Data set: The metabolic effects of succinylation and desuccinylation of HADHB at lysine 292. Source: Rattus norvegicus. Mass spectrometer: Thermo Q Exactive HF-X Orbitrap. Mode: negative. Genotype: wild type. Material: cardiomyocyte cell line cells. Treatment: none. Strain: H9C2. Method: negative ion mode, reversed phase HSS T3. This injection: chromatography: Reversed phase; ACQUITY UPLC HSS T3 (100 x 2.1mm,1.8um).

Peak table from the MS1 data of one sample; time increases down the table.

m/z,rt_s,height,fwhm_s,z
449.0455,407,1.5e6,11,-
383.2069,407,1.4e6,7,-
736.5259,407,1.2e6,19,-
279.0911,407,1.1e6,6,-
763.6009,407,9.8e5,6,-
263.1649,407,8.9e5,6,-
431.0307,408,2.4e6,11,-
544.2650,408,2.2e6,19,-
271.1924,408,1.3e6,10,-
744.5519,408,1.2e6,20,-
460.2812,408,1.1e6,7,-
197.1538,409,3.8e6,13,-
530.3006,409,3.2e6,6,-
532.3006,409,1.5e6,6,-
329.2687,409,1.3e6,10,-
209.1539,409,1.3e6,11,-
314.9385,409,1.2e6,31,-
102.0186,409,1.1e6,24,-
542.0842,409,8.0e5,4,-
357.2651,409,7.0e5,23,-
567.5382,410,5.1e6,7,1
448.2804,410,2.3e6,4,-
229.1805,410,1.9e6,9,-
791.5511,410,1.5e6,14,-
393.3359,410,1.2e6,8,-
126.0599,410,9.8e5,13,-
302.0143,410,6.5e5,10,-
455.2983,410,6.3e5,4,-
451.0322,410,5.3e6,11,1
301.0156,410,4.1e6,12,-
567.5318,410,3.8e6,9,1
570.2844,410,3.5e6,10,1
298.1550,410,3.5e6,26,-
233.1899,410,3.0e6,4,-
215.1645,410,2.4e6,4,-
778.5894,410,2.3e6,4,-
220.0824,410,2.3e6,4,-
365.2664,410,1.9e6,13,-
257.1311,410,1.5e6,4,-
752.5546,410,1.2e6,17,-
432.0317,410,1.2e6,10,-
145.0502,411,3.2e6,3,-
109.0395,411,3.0e6,4,-
541.0826,411,2.2e6,9,-
98.0237,411,1.9e6,24,-
423.2505,411,1.7e6,19,-
136.0506,411,1.6e6,5,-
159.0657,411,1.4e6,8,-
455.2424,411,1.2e6,12,-
819.5889,411,1.2e6,4,-
595.2889,411,1.1e6,17,-
319.2255,411,9.9e5,13,-
173.0813,411,8.7e5,17,-
283.1950,411,8.6e5,7,-
167.0194,411,7.6e5,4,-
113.0345,411,5.7e5,11,-
375.0409,412,6.5e6,4,-
283.3004,412,4.0e6,10,-
343.2850,412,3.2e6,10,-
283.2928,412,3.0e6,9,-
241.0378,412,2.8e6,4,-
247.1872,412,2.2e6,4,-
241.0556,412,1.1e6,7,-
194.9876,412,1.1e6,22,-
97.0397,412,1.0e6,17,-
366.1486,412,9.5e5,4,-
275.1670,412,8.0e5,22,-
325.2022,412,7.3e5,3,-
135.0440,412,6.4e5,16,-
155.0008,412,5.6e5,5,-
129.0375,412,5.4e5,12,-
528.3093,413,3.8e6,8,-
299.1478,413,1.1e6,24,-
372.0660,413,9.6e5,10,-
508.2678,413,9.0e5,14,-
797.5257,413,8.7e5,7,-
886.5549,413,7.9e5,4,-
243.1953,413,2.3e6,6,-
259.1909,413,1.3e6,5,-
316.9351,413,1.2e6,25,-
247.1701,414,4.1e6,5,-
481.2553,414,2.6e6,21,-
133.0129,414,1.2e6,28,-
356.2625,414,1.0e6,28,-
291.1619,414,9.2e5,18,-
468.2159,414,8.5e5,5,-
297.1323,414,6.3e5,3,-
506.3236,415,3.6e6,5,1
281.2485,415,3.4e6,58,-
556.3139,415,1.4e6,3,-
621.3005,415,1.0e6,13,-
119.5723,415,8.1e5,4,-
496.2677,415,7.4e5,10,-
285.2427,416,5.2e6,5,1
380.3202,416,1.9e6,4,-
766.5322,416,1.8e6,14,-
555.2725,416,1.5e6,20,-
527.0269,416,1.0e6,14,-
834.5255,416,8.8e5,7,-
109.0695,416,8.5e5,4,-
